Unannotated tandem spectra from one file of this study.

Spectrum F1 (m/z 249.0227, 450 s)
ProductMz:
155.989 184.053 185.061 249.023
RA:
8.8 1.4 1.6 100.0
